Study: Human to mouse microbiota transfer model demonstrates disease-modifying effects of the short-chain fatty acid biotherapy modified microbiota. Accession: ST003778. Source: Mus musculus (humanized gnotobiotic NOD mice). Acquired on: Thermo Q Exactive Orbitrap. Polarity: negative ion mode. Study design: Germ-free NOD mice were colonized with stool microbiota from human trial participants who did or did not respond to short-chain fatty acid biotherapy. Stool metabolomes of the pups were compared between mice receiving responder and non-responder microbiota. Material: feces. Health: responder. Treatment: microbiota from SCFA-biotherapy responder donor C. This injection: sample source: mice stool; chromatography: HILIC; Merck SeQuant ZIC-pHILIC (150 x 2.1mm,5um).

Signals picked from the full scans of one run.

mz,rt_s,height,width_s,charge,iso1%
133.025,999,5.3e5,16,-,-
133.028,999,3.9e5,13,-,-
220.887,1000,1.6e6,60,-,-
200.942,1001,7.0e5,84,-,-
89.024,1001,3.2e5,35,-,-
95.986,1002,2.9e6,67,1,3
503.161,1002,2.3e6,45,-,-
316.079,1002,8.1e5,16,1,18
161.952,1002,3.5e5,58,-,-
236.861,1003,2.2e6,39,1,4
280.013,1003,1.5e6,14,-,-
216.916,1003,6.3e5,51,-,-
132.997,1003,6.0e5,7,-,-
260.041,1003,5.8e5,12,-,-
170.970,1003,4.7e5,13,-,-
217.005,1003,4.0e5,13,-,-
204.913,1003,3.6e5,110,-,-
310.051,1003,3.3e5,16,2,39
336.818,1003,3.2e5,32,-,-
238.887,1003,3.1e5,64,-,-
138.941,1004,1.0e6,80,-,-
162.947,1004,9.6e5,68,-,-
198.905,1004,2.4e6,47,-,-
133.022,1004,5.8e5,11,-,-
298.861,1004,4.2e5,34,-,-
247.130,1005,2.3e6,16,1,12
154.915,1005,1.2e6,51,-,-
139.503,1005,6.3e5,15,-,-
541.116,1005,5.3e5,39,1,25
254.862,1005,4.9e5,47,-,-
172.917,1006,1.6e6,77,-,-
238.859,1006,4.9e5,40,-,-
285.086,1006,3.8e5,14,-,-
133.031,1007,3.2e5,5,-,-
193.035,1008,2.6e6,39,-,-
229.046,1008,7.7e5,18,-,-
156.939,1008,7.2e5,62,-,-
677.496,1008,3.9e5,68,-,-
490.179,1008,3.5e5,38,-,-
255.075,1009,1.2e6,14,1,13
451.328,1009,9.6e5,77,-,-
203.104,1009,3.1e5,21,-,-
713.473,1010,6.4e5,115,1,46
513.329,1010,5.4e5,95,-,-
239.101,1010,2.9e5,13,-,-
345.214,1011,4.1e5,16,-,-
739.497,1011,2.9e5,85,-,-
194.997,1013,3.5e5,15,-,-
189.052,1014,4.7e5,18,-,-
318.095,1014,3.8e5,17,-,-
283.081,1014,7.6e5,14,-,-
279.017,1014,5.6e5,22,-,-
394.184,1015,4.8e5,23,-,-
287.052,1016,7.3e5,21,1,13
544.188,1016,3.0e5,29,-,-
504.164,1018,5.1e5,47,-,-
217.035,1018,4.8e5,16,-,-
289.152,1019,2.3e6,15,1,12
275.088,1019,7.4e5,16,1,9
241.002,1019,5.7e5,16,-,-
360.135,1019,4.1e5,17,-,-
327.108,1020,3.3e5,13,-,-
703.169,1020,3.0e5,35,-,-
307.072,1022,1.9e6,17,1,14
277.140,1022,5.2e5,24,1,12
635.203,1023,6.7e5,67,1,31
301.056,1023,6.5e5,16,-,-
393.058,1023,3.0e5,16,-,-
263.115,1024,5.2e5,20,1,18
488.308,1025,4.9e5,146,-,-
233.114,1025,3.2e5,15,-,-
355.103,1025,2.4e6,14,1,15
665.214,1026,2.3e6,38,-,-
397.209,1026,5.4e5,17,-,-
515.125,1026,4.5e5,59,1,22
343.089,1026,4.0e5,15,-,-
339.129,1027,7.5e5,16,-,-
345.153,1027,3.0e5,14,-,-
96.970,1028,5.9e5,5,-,-
347.121,1028,5.1e5,15,-,-
438.126,1028,3.9e5,28,-,-
450.209,1029,7.9e5,18,-,-
291.156,1029,5.4e5,14,-,-
389.167,1030,7.8e5,25,1,18
261.073,1030,7.5e5,17,-,-
389.131,1030,6.0e5,16,-,-
390.144,1030,3.5e5,23,1,27
322.078,1030,3.1e5,22,1,22
372.105,1031,8.4e5,30,-,-
666.218,1031,6.7e5,38,1,33
797.256,1033,8.2e5,39,1,34
333.141,1033,4.9e5,16,1,15
191.020,1034,3.8e5,20,-,-
400.147,1035,9.0e5,17,-,-
387.060,1036,4.7e5,27,1,20
380.077,1037,4.2e5,18,-,-
325.107,1038,5.4e5,15,-,-
451.191,1038,5.1e5,37,-,-
740.494,1039,4.3e5,156,-,-
276.072,1040,5.8e5,22,1,17
152.986,1041,5.8e5,14,-,-
827.267,1043,1.3e6,29,1,35
226.035,1043,5.2e5,14,1,16
203.056,1043,3.0e5,18,-,-
275.136,1044,1.2e6,15,1,12
179.056,1044,1.1e6,17,1,7
345.109,1044,3.6e5,19,-,-
461.188,1046,4.5e5,38,1,23
308.154,1047,7.8e5,22,1,18
351.098,1047,7.6e5,18,-,-
959.309,1047,5.8e5,31,-,-
421.159,1048,6.8e5,27,-,-
398.192,1048,4.0e5,16,1,26
989.319,1048,7.0e5,31,-,-
411.107,1048,3.2e5,18,-,-
235.036,1049,6.1e5,15,-,-
1121.361,1049,3.2e5,29,-,-
251.140,1049,2.9e5,24,-,-
381.108,1051,2.1e6,18,1,15
278.045,1051,4.2e5,12,-,-
190.051,1051,3.8e5,18,2,14
341.109,1052,7.8e5,19,-,-
990.323,1053,3.1e5,29,-,-
251.052,1057,4.4e5,15,-,-
275.089,1058,5.7e5,14,1,14
258.062,1058,2.9e5,25,-,-
456.135,1060,4.8e5,20,1,19
188.020,1060,4.3e5,13,-,-
1151.372,1060,2.9e5,27,-,-
241.059,1061,3.5e5,13,-,-
319.162,1062,1.7e6,15,1,13
225.086,1062,6.2e5,15,1,10
251.023,1063,1.1e6,14,1,9
233.114,1063,1.0e6,16,1,13
213.007,1063,7.0e5,20,-,-
305.033,1064,2.2e6,16,1,12
265.156,1064,5.1e5,38,-,-
333.141,1064,3.9e5,17,1,18
270.062,1066,3.0e5,16,-,-
205.035,1067,5.6e5,20,1,7
260.125,1068,3.3e5,16,-,-
96.970,1070,6.9e5,80,-,-
455.208,1070,4.9e5,21,1,20
261.073,1071,5.7e5,16,1,7
262.994,1071,5.1e5,14,-,-
305.147,1072,5.1e5,14,-,-
377.167,1073,4.1e5,19,1,19
454.205,1074,2.3e6,20,-,-
246.062,1075,1.5e6,15,1,10
379.093,1075,5.3e5,17,1,12
387.060,1075,4.8e5,29,-,-
178.965,1079,6.6e5,14,-,-
152.986,1080,1.2e6,14,1,4
225.040,1080,4.5e5,18,1,10
263.041,1080,4.4e5,16,1,12
262.057,1081,1.3e6,22,1,10
249.004,1081,2.9e5,18,-,-
515.327,1084,3.1e5,111,-,-
380.076,1085,5.8e5,19,1,18
514.324,1088,1.1e6,177,-,-
479.199,1088,9.4e5,33,-,-
189.088,1088,7.4e5,13,1,8
225.007,1089,1.5e6,15,1,7
243.018,1090,1.0e6,21,1,7
199.969,1091,3.3e5,15,-,-
292.067,1091,3.0e5,26,-,-
96.960,1092,9.1e5,14,-,-
381.108,1094,8.6e5,18,1,16
244.166,1096,1.0e6,31,-,-
96.960,1098,1.5e6,6,-,-
318.094,1101,3.0e5,18,-,-
168.981,1102,1.8e6,14,1,4
96.960,1102,1.8e6,4,-,-
217.976,1102,5.6e5,17,1,8
357.140,1104,6.3e5,19,1,14
241.002,1105,4.7e5,18,-,-
336.160,1105,1.3e6,20,1,18
189.040,1106,3.1e5,15,-,-
90.971,1107,2.5e6,181,-,-
111.009,1108,1.0e6,25,1,7
244.046,1108,7.6e5,21,-,-
230.999,1109,1.1e6,17,1,18
212.989,1109,9.1e5,16,1,19
297.064,1110,3.9e5,19,-,-
191.038,1110,3.3e5,24,-,-
205.035,1111,6.6e5,18,-,-
100.985,1112,2.6e6,451,-,-
419.130,1115,5.1e5,19,-,-
188.056,1118,4.2e5,13,-,-
286.024,1118,2.9e5,17,-,-
129.019,1119,9.9e5,16,1,6
268.046,1119,5.7e5,14,-,-
281.032,1120,4.6e5,25,-,-
232.045,1121,2.9e5,17,-,-
260.041,1122,8.2e5,17,1,12
358.089,1122,7.9e5,19,1,18
182.997,1122,5.7e5,13,-,-
279.018,1123,1.2e6,15,1,9
220.976,1123,5.0e5,20,1,9
222.992,1123,4.9e5,16,-,-
